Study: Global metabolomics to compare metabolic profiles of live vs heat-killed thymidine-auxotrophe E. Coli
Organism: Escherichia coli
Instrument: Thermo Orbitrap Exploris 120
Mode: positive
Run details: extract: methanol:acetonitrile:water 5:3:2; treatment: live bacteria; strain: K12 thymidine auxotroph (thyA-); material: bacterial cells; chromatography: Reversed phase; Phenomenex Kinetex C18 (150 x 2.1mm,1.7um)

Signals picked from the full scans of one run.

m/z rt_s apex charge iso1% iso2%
131.974 70 4.6e5 - - -
148.019 70 4.1e4 - - -
90.507 70 2.9e5 - - -
101.012 70 3.8e4 - - -
120.037 70 3.7e4 - - -
179.493 70 5.5e4 - - -
343.212 70 1.1e5 - - -
70.013 71 2.4e5 - - -
112.520 71 3.8e4 - - -
158.003 71 3.0e5 - - -
219.019 71 6.6e4 - - -
120.037 71 3.8e4 - - -
97.515 71 7.4e5 - - -
184.986 71 2.9e5 - - -
172.956 72 2.5e5 - - -
98.016 72 4.7e4 - - -
159.969 72 8.2e5 - - -
90.507 72 2.7e5 - - -
130.967 72 1.2e5 - - -
181.996 72 7.9e4 - - -
112.520 72 3.7e4 - - -
184.986 72 2.5e5 - - -
119.030 73 4.3e4 - - -
162.998 73 3.3e4 - - -
154.990 73 8.8e5 - - -
68.994 73 2.4e5 - - -
159.969 73 8.9e5 - - -
145.035 73 4.9e4 - - -
112.018 73 3.6e5 - - -
70.013 74 2.2e5 - - -
154.967 74 1.2e5 - - -
120.024 74 4.1e4 - - -
176.972 74 2.8e5 - - -
119.029 74 5.0e4 - - -
77.001 74 3.6e4 - - -
175.480 74 3.2e4 - - -
91.028 74 9.6e4 - - -
139.982 74 3.3e4 - - -
81.521 74 6.5e5 - - -
171.993 75 2.3e5 - - -
181.996 75 8.1e4 - - -
267.268 75 4.5e4 - - -
70.013 75 2.1e5 - - -
111.522 76 9.8e4 - - -
154.990 76 8.6e5 - - -
143.959 76 3.9e4 - - -
112.520 76 3.8e4 - - -
100.042 76 3.6e4 - - -
159.969 76 8.5e5 - - -
115.075 76 3.7e4 - - -
252.071 77 5.1e4 - - -
120.037 77 3.4e4 - - -
166.086 77 6.1e5 - - -
202.078 77 9.3e5 - - -
184.986 77 2.6e5 - - -
181.996 77 7.0e4 - - -
83.039 77 3.3e4 - - -
79.018 78 3.5e5 - - -
148.977 78 1.4e5 - - -
202.078 78 9.3e5 - - -
87.081 78 1.1e5 - - -
119.086 78 1.9e5 - - -
143.040 79 5.6e4 - - -
112.520 79 3.1e4 - - -
111.550 79 9.9e4 - - -
143.959 79 3.8e4 - - -
119.029 80 4.4e4 - - -
269.284 80 3.8e4 - - -
120.037 80 3.4e4 - - -
112.520 80 3.4e4 - - -
166.086 80 7.4e5 1 10 -
68.993 80 2.9e5 - - -
101.012 80 4.1e4 - - -
82.022 80 3.7e4 - - -
101.096 80 8.6e4 - - -
181.996 80 7.2e4 - - -
184.986 81 2.5e5 - - -
68.994 81 2.4e5 - - -
143.997 81 7.4e4 - - -
100.041 81 3.3e4 - - -
215.024 81 3.3e4 - - -
154.990 81 8.7e5 - - -
120.081 81 8.1e4 - - -
120.037 81 4.0e4 - - -
186.131 82 8.1e4 - - -
88.023 82 6.0e4 - - -
150.014 82 3.8e4 - - -
184.986 82 2.6e5 - - -
87.004 83 6.9e5 - - -
81.521 83 6.4e5 - - -
112.018 83 4.2e5 - - -
90.507 83 2.6e5 - - -
70.013 83 2.4e5 - - -
156.966 83 9.6e4 - - -
143.959 83 4.1e4 - - -
172.977 83 2.9e5 - - -
83.039 83 3.7e4 - - -
303.921 83 3.2e4 - - -
102.034 83 4.0e5 - - -
112.520 84 4.3e4 - - -
